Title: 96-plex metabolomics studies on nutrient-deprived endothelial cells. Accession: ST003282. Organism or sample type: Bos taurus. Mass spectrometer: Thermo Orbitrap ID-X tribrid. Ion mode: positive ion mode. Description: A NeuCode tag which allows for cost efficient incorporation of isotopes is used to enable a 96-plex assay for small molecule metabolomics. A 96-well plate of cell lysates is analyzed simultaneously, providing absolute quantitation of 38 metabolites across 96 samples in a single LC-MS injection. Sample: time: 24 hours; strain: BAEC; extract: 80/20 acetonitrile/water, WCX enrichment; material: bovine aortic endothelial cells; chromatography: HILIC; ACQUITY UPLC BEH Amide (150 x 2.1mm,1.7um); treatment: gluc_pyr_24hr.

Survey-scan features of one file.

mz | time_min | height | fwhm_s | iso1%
237.263 | 7.78 | 1.1e6 | 16 | -
248.190 | 7.78 | 1.4e6 | 5 | -
244.289 | 7.81 | 1.6e6 | 6 | -
248.199 | 7.81 | 1.1e7 | 6 | -
240.269 | 7.81 | 1.1e6 | 11 | -
243.297 | 7.83 | 4.6e7 | 8 | 7
242.291 | 7.83 | 2.3e7 | 3 | 1
241.285 | 7.83 | 1.9e6 | 16 | -
251.218 | 7.83 | 1.3e6 | 9 | -
250.187 | 7.83 | 1.1e6 | 11 | -
242.291 | 7.86 | 2.3e7 | 3 | -
244.300 | 7.86 | 1.1e7 | 19 | 10
244.298 | 7.86 | 6.1e6 | 18 | -
245.296 | 7.86 | 2.2e6 | 3 | -
244.295 | 7.86 | 2.1e6 | 16 | -
243.288 | 7.86 | 1.5e6 | 9 | -
238.257 | 7.86 | 1.1e6 | 17 | -
251.209 | 7.86 | 6.8e6 | 9 | -
245.171 | 7.86 | 6.7e6 | 8 | 8
249.199 | 7.86 | 5.4e6 | 9 | -
248.190 | 7.86 | 3.4e6 | 9 | -
248.193 | 7.86 | 3.2e6 | 8 | -
250.206 | 7.86 | 2.9e6 | 9 | -
251.212 | 7.86 | 2.7e6 | 9 | -
247.190 | 7.86 | 2.4e6 | 9 | -
249.202 | 7.86 | 2.2e6 | 13 | -
247.187 | 7.86 | 2.0e6 | 9 | -
249.196 | 7.86 | 1.7e6 | 9 | -
250.203 | 7.86 | 1.6e6 | 11 | -
247.184 | 7.86 | 1.5e6 | 9 | -
251.193 | 7.86 | 1.4e6 | 8 | -
251.215 | 7.86 | 1.3e6 | 9 | -
245.303 | 7.89 | 1.3e6 | 18 | -
242.291 | 7.89 | 1.9e7 | 3 | -
242.291 | 7.99 | 1.1e7 | 4 | -
250.266 | 8.01 | 2.4e6 | 14 | 18
247.241 | 8.01 | 1.7e6 | 6 | 14
249.260 | 8.01 | 1.6e6 | 18 | 16
248.247 | 8.01 | 1.5e6 | 14 | -
213.263 | 8.01 | 1.4e6 | 19 | 16
212.116 | 8.01 | 1.2e6 | 9 | -
247.243 | 8.02 | 2.1e6 | 11 | 11
249.263 | 8.02 | 1.9e6 | 18 | -
243.288 | 8.08 | 1.3e6 | 12 | -
243.265 | 8.08 | 1.2e6 | 5 | -
250.268 | 8.11 | 1.7e6 | 4 | -
243.295 | 8.11 | 1.2e6 | 6 | -
243.288 | 8.13 | 1.4e6 | 4 | -
248.247 | 8.16 | 1.1e6 | 11 | -
242.258 | 8.18 | 3.6e6 | 6 | -
246.283 | 8.18 | 2.3e6 | 7 | -
245.267 | 8.18 | 1.3e6 | 7 | 5
242.285 | 8.21 | 7.4e6 | 36 | -
213.263 | 8.21 | 1.2e6 | 14 | -
214.245 | 8.23 | 4.3e6 | 8 | 14
242.258 | 8.26 | 4.7e6 | 6 | -
243.265 | 8.26 | 3.4e6 | 14 | -
243.273 | 8.26 | 3.1e6 | 13 | -
246.283 | 8.26 | 2.8e6 | 6 | 8
241.255 | 8.26 | 2.3e6 | 16 | -
243.267 | 8.26 | 2.2e6 | 17 | -
244.271 | 8.26 | 1.5e6 | 11 | 12
216.273 | 8.26 | 1.1e6 | 8 | -
248.295 | 8.29 | 2.4e6 | 6 | -
215.267 | 8.29 | 1.4e6 | 8 | -
213.239 | 8.29 | 1.2e6 | 9 | -
245.268 | 8.31 | 1.5e6 | 9 | -
214.245 | 8.31 | 6.4e6 | 5 | -
250.307 | 8.34 | 4.5e6 | 11 | -
250.299 | 8.34 | 3.9e6 | 11 | -
242.261 | 8.34 | 3.1e6 | 17 | -
242.262 | 8.34 | 1.8e6 | 8 | -
243.268 | 8.34 | 1.6e6 | 6 | -
249.301 | 8.34 | 1.3e6 | 8 | -
213.247 | 8.34 | 8.0e6 | 6 | -
215.251 | 8.34 | 5.4e6 | 13 | -
216.263 | 8.34 | 3.0e6 | 5 | -
215.249 | 8.34 | 2.2e6 | 14 | -
216.274 | 8.34 | 1.3e6 | 8 | -
213.272 | 8.34 | 1.1e6 | 6 | -
216.265 | 8.36 | 6.0e6 | 9 | -
215.267 | 8.36 | 1.8e6 | 16 | -
217.278 | 8.39 | 1.2e6 | 11 | -
216.266 | 8.42 | 6.2e6 | 8 | 4
215.251 | 8.42 | 5.4e6 | 14 | 11
215.284 | 8.42 | 1.9e6 | 10 | 6
216.274 | 8.42 | 1.3e6 | 13 | -
215.270 | 8.42 | 1.1e6 | 15 | -
214.245 | 8.44 | 6.3e6 | 7 | -
213.248 | 8.46 | 3.8e6 | 5 | 10
293.290 | 8.56 | 1.6e6 | 11 | 23
292.284 | 8.58 | 1.6e6 | 14 | -
216.222 | 8.67 | 1.8e6 | 4 | -
216.222 | 8.75 | 2.0e6 | 11 | 7
215.251 | 8.79 | 2.8e6 | 3 | -
216.268 | 8.84 | 1.4e6 | 4 | -
215.251 | 8.86 | 1.1e8 | 3 | -
214.245 | 8.86 | 8.7e7 | 3 | -
211.231 | 8.88 | 1.0e7 | 5 | -
213.239 | 8.88 | 9.4e6 | 3 | 4
